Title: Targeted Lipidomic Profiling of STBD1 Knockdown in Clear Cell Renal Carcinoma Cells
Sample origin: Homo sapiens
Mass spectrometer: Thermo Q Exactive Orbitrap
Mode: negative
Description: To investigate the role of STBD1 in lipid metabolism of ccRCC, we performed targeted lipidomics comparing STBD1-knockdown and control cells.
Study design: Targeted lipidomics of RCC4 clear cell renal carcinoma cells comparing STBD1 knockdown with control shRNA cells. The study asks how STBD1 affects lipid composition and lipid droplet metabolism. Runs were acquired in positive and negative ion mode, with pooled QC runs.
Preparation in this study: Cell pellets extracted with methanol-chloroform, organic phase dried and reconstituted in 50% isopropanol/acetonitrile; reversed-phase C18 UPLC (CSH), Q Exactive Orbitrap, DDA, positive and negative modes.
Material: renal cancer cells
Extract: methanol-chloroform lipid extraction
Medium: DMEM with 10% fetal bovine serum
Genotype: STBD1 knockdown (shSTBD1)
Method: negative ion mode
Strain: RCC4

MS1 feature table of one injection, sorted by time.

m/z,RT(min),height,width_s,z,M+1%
209.8495,20.02,1.3e4,19,-,-
428.0698,20.02,1.3e4,44,-,-
519.1461,20.04,2.1e4,54,-,-
310.9057,20.04,1.2e4,20,-,-
610.7354,20.07,2.8e4,71,-,-
220.8709,20.07,2.8e4,184,-,-
210.8420,20.07,2.2e4,154,-,-
548.7828,20.09,4.3e4,165,-,-
439.8268,20.09,2.1e4,110,-,-
756.7394,20.09,1.5e4,24,-,-
812.7007,20.09,1.4e4,60,-,-
490.1120,20.12,6.6e4,124,-,-
535.1588,20.12,1.9e4,43,-,-
323.9095,20.15,5.1e4,165,-,-
686.7544,20.15,3.8e4,99,-,-
290.8559,20.15,3.1e4,180,-,-
420.0381,20.15,2.7e4,74,-,-
618.2216,20.15,2.1e4,51,-,-
713.7736,20.15,1.7e4,19,-,-
701.8086,20.15,1.7e4,13,-,-
213.0555,20.15,1.4e4,9,-,-
576.7827,20.15,1.3e4,60,-,-
799.8223,20.15,1.3e4,28,-,-
450.8364,20.15,1.2e4,9,-,-
585.8306,20.17,3.3e4,81,-,-
676.7256,20.17,3.3e4,92,-,-
600.7068,20.17,2.1e4,127,-,-
720.7881,20.17,2.1e4,24,-,-
348.8144,20.17,2.0e4,19,-,-
485.3486,20.17,2.0e4,44,-,-
555.8057,20.17,1.5e4,58,-,-
239.1650,20.17,1.3e4,8,-,-
214.1445,20.17,1.2e4,19,-,-
626.7991,20.20,7.3e4,94,-,-
536.1532,20.20,5.6e4,63,1,32
696.7835,20.20,5.4e4,59,-,-
418.0412,20.20,5.1e4,51,-,-
436.0668,20.20,3.2e4,68,-,-
598.7097,20.20,2.9e4,47,-,-
562.8056,20.20,2.5e4,102,-,-
575.8017,20.20,2.4e4,52,-,-
241.7577,20.20,2.0e4,25,-,-
587.8277,20.20,2.0e4,97,-,-
371.8393,20.20,1.8e4,156,-,-
296.8905,20.23,1.3e5,221,-,-
502.8500,20.23,8.8e4,220,-,-
288.8588,20.23,8.3e4,218,-,-
492.8212,20.23,7.6e4,215,-,-
228.9026,20.23,6.5e4,221,-,-
422.8368,20.23,5.9e4,208,-,-
482.7924,20.23,5.5e4,186,-,-
495.1090,20.23,4.4e4,141,-,-
497.8472,20.23,2.9e4,33,-,-
754.7421,20.23,2.9e4,35,-,-
438.0637,20.23,2.8e4,27,-,-
293.8232,20.23,2.8e4,66,-,-
387.2391,20.23,2.4e4,40,-,-
255.9219,20.23,2.4e4,73,-,-
530.7221,20.23,2.3e4,106,-,-
358.8432,20.23,2.2e4,46,-,-
567.7701,20.23,2.1e4,63,-,-
356.9111,20.23,2.1e4,52,-,-
386.9321,20.23,2.0e4,57,-,-
499.7824,20.23,1.9e4,22,-,-
606.1950,20.23,1.9e4,21,-,-
588.6804,20.23,1.8e4,20,-,-
225.1129,20.23,1.7e4,87,-,-
655.8147,20.23,1.7e4,47,-,-
734.6844,20.23,1.7e4,74,-,-
1365.9753,20.23,1.5e4,135,-,-
596.7121,20.23,1.5e4,54,-,-
368.8896,20.23,1.4e4,21,-,-
345.1918,20.23,1.3e4,13,-,-
229.9203,20.25,1.4e5,103,-,-
219.8914,20.25,1.2e5,97,-,-
432.8655,20.25,1.2e5,220,-,-
221.8885,20.25,1.1e5,95,-,-
544.1852,20.25,9.0e4,57,-,-
286.8617,20.25,8.5e4,213,-,-
520.1397,20.25,6.7e4,130,-,-
618.7675,20.25,5.1e4,107,-,-
223.8856,20.25,4.7e4,39,-,-
454.1351,20.25,4.1e4,81,-,-
449.8556,20.25,3.3e4,122,-,-
484.7894,20.25,3.1e4,60,-,-
494.8183,20.25,2.9e4,99,-,-
552.7770,20.25,2.8e4,58,-,-
266.1515,20.25,2.7e4,8,-,-
606.7414,20.25,2.6e4,103,-,-
616.2244,20.25,2.5e4,25,-,-
547.1847,20.25,2.4e4,33,-,-
538.7539,20.25,2.4e4,160,-,-
688.7514,20.25,2.1e4,18,-,-
461.8817,20.25,2.1e4,41,-,-
711.7763,20.25,2.0e4,9,-,-
516.1896,20.25,1.9e4,47,-,-
497.7856,20.25,1.8e4,71,-,-
491.1150,20.25,1.8e4,116,-,-
642.7730,20.25,1.7e4,47,-,-
565.7732,20.25,1.5e4,14,-,-
448.8392,20.25,1.3e4,33,-,-
722.7838,20.25,1.3e4,13,-,-
458.1289,20.25,1.2e4,27,-,-
231.9174,20.28,9.8e4,97,-,-
298.8875,20.28,8.9e4,221,-,-
490.8242,20.28,8.1e4,194,-,-
504.1348,20.28,7.6e4,108,-,-
217.8652,20.28,7.1e4,79,-,-
518.1429,20.28,6.9e4,129,-,-
366.8748,20.28,6.8e4,218,-,-
424.8338,20.28,6.0e4,207,-,-
276.8328,20.28,5.9e4,146,-,-
313.8807,20.28,4.8e4,154,-,-
480.7953,20.28,4.7e4,183,-,-
616.7701,20.28,4.0e4,145,-,-
503.1405,20.28,3.4e4,33,-,-
762.7736,20.28,3.3e4,51,-,-
243.9530,20.28,3.2e4,62,-,-
551.8117,20.28,2.9e4,16,-,-
653.8176,20.28,2.9e4,24,-,-
398.9581,20.28,2.7e4,27,-,-
254.7798,20.28,2.5e4,116,-,-
538.1503,20.28,2.5e4,44,-,-
674.7283,20.28,2.4e4,92,-,-
383.8652,20.28,2.1e4,127,-,-
373.8363,20.28,2.0e4,30,-,-
284.1740,20.28,2.0e4,13,-,-
207.0659,20.28,2.0e4,51,-,-
343.2491,20.28,1.6e4,14,-,-
253.1447,20.28,1.5e4,11,-,-
402.7793,20.28,1.5e4,66,-,-
736.6817,20.28,1.4e4,30,-,-
331.1766,20.28,1.4e4,76,-,-
422.2307,20.28,1.3e4,24,-,-
271.1556,20.28,1.2e4,13,-,-
500.8531,20.30,1.4e5,116,-,-
568.8405,20.30,1.2e5,97,-,-
364.8779,20.30,1.1e5,218,-,-
558.8116,20.30,7.8e4,200,-,-
560.8086,20.30,7.7e4,200,-,-
482.1662,20.30,5.8e4,38,1,28
608.7387,20.30,3.7e4,165,-,-
256.7769,20.30,3.5e4,100,-,-
620.7641,20.30,2.8e4,35,-,-
315.8777,20.30,2.6e4,162,-,-
577.7988,20.30,2.6e4,90,-,-
328.1687,20.30,2.5e4,125,-,-
645.7856,20.30,2.5e4,19,-,-
519.8400,20.30,2.3e4,87,-,-
822.7298,20.30,2.3e4,24,-,-
416.8019,20.30,2.2e4,38,-,-
248.9547,20.30,2.1e4,14,-,-
668.6942,20.30,1.8e4,68,-,-
241.1080,20.30,1.8e4,90,-,-
257.2123,20.30,1.8e4,33,-,-
279.1639,20.30,1.8e4,13,-,-
619.7992,20.30,1.7e4,21,-,-
361.8724,20.30,1.6e4,44,-,-
633.7604,20.30,1.6e4,47,-,-
294.9506,20.30,1.4e4,13,-,-
434.8624,20.33,8.4e4,218,-,-
527.8718,20.33,5.7e4,47,-,-
550.7800,20.33,5.0e4,164,-,-
391.8971,20.33,4.1e4,217,-,-
396.9610,20.33,3.6e4,32,-,-
207.1387,20.33,3.3e4,16,-,-
412.8079,20.33,3.2e4,157,-,-
456.1322,20.33,3.0e4,60,-,-
315.2542,20.33,2.9e4,281,-,-
752.7440,20.33,2.6e4,30,-,-
630.7930,20.33,2.3e4,41,-,-
341.2697,20.33,2.2e4,27,-,-
333.1357,20.33,2.1e4,44,-,-
426.8307,20.33,2.1e4,117,-,-
359.2079,20.33,1.7e4,27,-,-
385.9527,20.33,1.6e4,18,-,-
325.2025,20.33,1.6e4,92,-,-
635.7574,20.33,1.5e4,138,-,-
229.1081,20.33,1.4e4,11,-,-
436.8598,20.33,1.4e4,17,-,-
375.9101,20.33,1.3e4,25,-,-
215.8682,20.36,9.9e4,89,-,-
546.1820,20.36,6.6e4,41,-,-
517.8431,20.36,4.2e4,103,-,-
265.9508,20.36,3.0e4,14,-,-
643.7891,20.36,2.8e4,21,-,-
451.8526,20.36,2.7e4,36,-,-
830.7614,20.36,2.7e4,25,-,-
427.8622,20.36,2.4e4,13,-,-
243.1237,20.36,2.3e4,17,-,-
362.1668,20.36,2.3e4,19,-,-
495.8502,20.36,2.2e4,8,-,-
532.7192,20.36,2.0e4,92,-,-
248.8441,20.36,2.0e4,19,-,-
233.9144,20.36,1.8e4,75,-,-
359.8753,20.36,1.8e4,71,-,-
219.8624,20.36,1.7e4,71,-,-
203.8440,20.36,1.5e4,117,-,-
297.8693,20.38,9.5e4,13,-,-
299.8663,20.38,8.5e4,14,-,-
307.8982,20.38,5.5e4,8,-,-
222.8779,20.38,4.2e4,79,-,-
208.0647,20.38,4.1e4,14,-,-
684.7574,20.38,4.1e4,59,-,-
213.1129,20.38,3.3e4,159,-,-
429.8598,20.38,3.1e4,119,-,-
415.8366,20.38,2.9e4,11,-,-
429.1509,20.38,2.8e4,10,-,-
518.1862,20.38,1.8e4,108,-,-
216.7802,20.38,1.7e4,10,-,-
229.9368,20.38,1.6e4,8,-,-
317.9654,20.38,1.5e4,13,-,-
431.8567,20.38,1.4e4,7,-,-
586.8109,20.38,1.3e4,40,-,-
502.1383,20.41,1.0e5,161,-,-
261.8925,20.41,8.7e4,11,-,-
263.8896,20.41,6.8e4,8,-,-
357.8781,20.41,4.8e4,18,-,-
425.8656,20.41,4.7e4,19,-,-
257.8193,20.41,4.5e4,11,-,-
309.8953,20.41,4.0e4,11,-,-
221.8423,20.41,4.0e4,8,-,-
201.9404,20.41,3.7e4,21,-,-
301.8635,20.41,3.0e4,10,-,-
354.9142,20.41,2.5e4,108,-,-
597.8570,20.41,2.1e4,22,-,-
249.1004,20.41,2.1e4,16,-,-
431.2594,20.41,2.0e4,52,-,-
327.2177,20.41,2.0e4,21,-,-
504.8472,20.41,2.0e4,18,-,-
221.9026,20.41,1.8e4,39,-,-
289.8906,20.41,1.6e4,16,-,-
259.9359,20.41,1.2e4,11,-,-
367.9068,20.44,1.2e5,18,1,14
570.8375,20.44,1.2e5,71,-,-
249.9703,20.44,8.5e4,27,-,-
219.8451,20.44,6.5e4,10,-,-
204.9400,20.44,5.7e4,108,-,-
299.9193,20.44,5.4e4,41,-,-
255.8221,20.44,4.7e4,11,-,-
257.9389,20.44,4.1e4,11,-,-
493.8531,20.44,4.0e4,14,-,-
764.7707,20.44,3.9e4,27,-,-
271.9214,20.44,3.6e4,11,-,-
248.9905,20.44,3.4e4,22,-,-
832.7589,20.44,3.0e4,16,-,-
554.2133,20.44,3.0e4,18,-,-
220.8771,20.44,2.6e4,32,-,-
224.8799,20.44,2.3e4,21,-,-
214.7829,20.44,2.1e4,16,-,-
652.8015,20.44,1.9e4,27,-,-
698.7804,20.44,1.8e4,33,-,-
518.8238,20.44,1.5e4,10,-,-
636.8279,20.47,1.5e5,21,-,-
704.8155,20.47,1.2e5,14,-,-
435.8943,20.47,8.6e4,18,-,-
772.8025,20.47,8.2e4,13,-,-
503.8819,20.47,7.9e4,16,-,-
638.8251,20.47,7.6e4,43,-,-
706.8121,20.47,7.1e4,19,-,-
469.9132,20.47,7.0e4,15,-,-
401.9255,20.47,6.4e4,19,-,-
333.9383,20.47,6.4e4,21,-,-
376.9035,20.47,6.1e4,263,-,-
571.8694,20.47,5.0e4,13,-,-
731.8336,20.47,5.0e4,18,-,-
774.8002,20.47,4.7e4,13,-,-
595.8597,20.47,4.4e4,52,-,-
512.1666,20.47,3.8e4,16,-,-
390.8703,20.47,3.4e4,6,-,-
720.7889,20.47,3.0e4,5,-,-
219.8784,20.47,3.0e4,8,-,-
216.8792,20.47,2.8e4,27,-,-
584.8145,20.47,2.3e4,46,-,-
205.9879,20.47,2.2e4,87,-,-
850.8199,20.49,1.6e5,13,1,18
918.8069,20.49,1.5e5,11,-,-
239.9491,20.49,1.4e5,59,-,-
439.8888,20.49,1.2e5,10,-,-
225.8970,20.49,1.1e5,13,-,-
507.8761,20.49,9.5e4,13,-,-
308.9164,20.49,8.7e4,129,-,-
537.9012,20.49,7.9e4,13,-,-
711.8385,20.49,7.5e4,16,-,-
605.8894,20.49,7.4e4,11,-,-
840.7905,20.49,6.8e4,7,-,-
643.8511,20.49,6.8e4,13,-,-
575.8633,20.49,6.7e4,15,-,-
264.0303,20.49,6.5e4,67,-,-
371.9011,20.49,6.4e4,29,-,-
908.7778,20.49,6.3e4,13,-,-
673.8760,20.49,6.3e4,15,-,-
877.8362,20.49,5.5e4,11,-,-
779.8259,20.49,5.4e4,15,-,-
976.7634,20.49,5.4e4,5,-,-
707.8441,20.49,5.0e4,11,-,-
915.8012,20.49,4.8e4,15,-,-
662.8320,20.49,4.8e4,10,-,-
741.8615,20.49,4.5e4,16,-,-
387.1147,20.49,4.0e4,7,-,-
639.8565,20.49,4.0e4,16,-,-
594.8440,20.49,3.9e4,8,-,-
701.8091,20.49,3.5e4,10,-,-
233.9304,20.49,3.4e4,23,-,-
842.7870,20.49,3.4e4,13,-,-
799.8200,20.49,3.2e4,23,-,-
247.9828,20.49,3.1e4,23,-,-
203.9407,20.49,2.9e4,16,-,-
453.9409,20.49,2.8e4,32,-,-
1004.7707,20.49,1.7e4,19,-,-
468.8971,20.52,1.3e5,10,-,-
402.8854,20.52,1.3e5,6,-,-
213.8253,20.52,1.1e5,6,-,-
986.7937,20.52,1.0e5,13,-,-
400.9095,20.52,8.5e4,8,-,-
211.8267,20.52,8.2e4,6,-,-
215.8244,20.52,7.8e4,5,-,-
1054.7816,20.52,7.6e4,10,-,-
847.8139,20.52,6.6e4,8,-,-
1012.7960,20.52,6.2e4,10,-,-
332.9221,20.52,5.9e4,8,-,-
1080.7826,20.52,5.6e4,10,-,-
920.8054,20.52,5.6e4,10,-,-
1122.7681,20.52,5.1e4,11,-,-
1148.7701,20.52,4.8e4,10,-,-
341.1091,20.52,4.2e4,7,-,-
526.8554,20.52,4.0e4,7,-,-
206.9421,20.52,3.0e4,30,-,-
222.9694,20.52,2.6e4,24,-,-
458.8682,20.52,2.3e4,16,-,-
248.9940,20.52,2.2e4,13,-,-
876.8222,20.55,1.3e5,8,-,-
808.8346,20.55,1.3e5,11,-,-
762.8493,20.55,1.2e5,5,-,-
944.8103,20.55,1.0e5,10,-,-
694.8625,20.55,7.8e4,5,-,-
1268.7727,20.55,6.5e4,8,-,-
626.8748,20.55,5.5e4,5,-,-
889.8321,20.55,5.1e4,8,-,-
690.8798,20.55,5.0e4,13,-,-
821.8413,20.55,4.9e4,13,-,-
362.9407,20.55,3.7e4,19,-,-
1190.7565,20.55,3.4e4,10,-,-
912.7897,20.55,3.4e4,8,-,-
634.8891,20.55,3.3e4,11,-,-
698.8676,20.55,2.5e4,11,-,-
736.8302,20.55,2.4e4,10,-,-
732.8608,20.55,2.2e4,14,-,-
200.7332,20.55,1.8e4,11,-,-
213.1495,20.55,1.5e4,28,-,-
826.8553,20.57,1.2e5,8,-,-
582.8814,20.57,1.1e5,21,-,-
758.8677,20.57,1.1e5,10,-,-
1132.7982,20.57,1.0e5,11,-,-
962.8314,20.57,9.9e4,5,-,-
718.8560,20.57,9.7e4,18,-,-
650.8688,20.57,9.5e4,19,-,-
786.8435,20.57,8.9e4,14,1,77
922.8170,20.57,7.3e4,11,1,73
1200.7851,20.57,7.0e4,10,-,-
854.8309,20.57,6.8e4,11,-,-
855.8350,20.57,6.8e4,10,1,59
809.8480,20.57,5.2e4,16,-,-
990.8063,20.57,5.1e4,7,1,78
1056.7822,20.57,4.9e4,8,-,-
1336.7624,20.57,4.8e4,8,-,-
1038.8053,20.57,4.6e4,7,-,-
988.7932,20.57,4.6e4,11,-,-
753.8527,20.57,4.5e4,11,1,44
902.8304,20.57,4.4e4,8,-,-
834.8416,20.57,4.3e4,8,-,-
823.8462,20.57,4.1e4,8,-,-
498.9142,20.57,3.1e4,15,-,-
566.9019,20.57,3.0e4,21,-,-
1058.7924,20.57,2.6e4,13,-,-
250.9814,20.57,2.5e4,26,-,-
239.9028,20.57,2.5e4,22,-,-
203.0598,20.57,2.4e4,13,-,-
248.9559,20.57,2.3e4,10,-,-
520.8895,20.57,2.2e4,11,-,-
752.8200,20.57,1.8e4,21,-,-
206.9723,20.60,9.8e4,16,-,-
894.8436,20.60,8.1e4,10,-,-
719.8592,20.60,7.9e4,10,-,-
897.8179,20.60,4.5e4,8,-,-
861.3502,20.60,4.3e4,8,-,-
931.8128,20.60,4.1e4,10,-,-
892.8012,20.60,3.8e4,10,-,-
891.8316,20.60,3.7e4,8,-,-
863.8246,20.60,3.2e4,14,-,-
1033.7932,20.60,2.9e4,10,-,-
858.8090,20.60,2.7e4,10,-,-
294.9528,20.60,2.7e4,8,-,-
1101.7815,20.60,2.6e4,8,-,-
796.3401,20.60,2.6e4,11,-,-
789.8528,20.60,2.6e4,10,-,-
761.8429,20.63,6.4e4,10,-,-
965.8050,20.63,4.1e4,8,-,-
788.7864,20.63,3.7e4,21,-,-
693.8558,20.63,3.6e4,10,-,-
